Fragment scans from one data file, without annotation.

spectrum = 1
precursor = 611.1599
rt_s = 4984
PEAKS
(611.160, 1.000)

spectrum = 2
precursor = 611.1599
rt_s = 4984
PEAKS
(101.059, 0.042)
(121.029, 0.047)
(129.054, 0.073)
(147.044, 0.056)
(165.016, 0.040)
(274.049, 0.043)
(285.039, 0.054)
(303.051, 1.000)
(303.063, 0.156)
(303.083, 0.060)
(447.090, 0.097)
(455.490, 0.046)
(465.100, 0.386)
(465.113, 0.101)
(593.276, 0.040)
(593.290, 0.041)
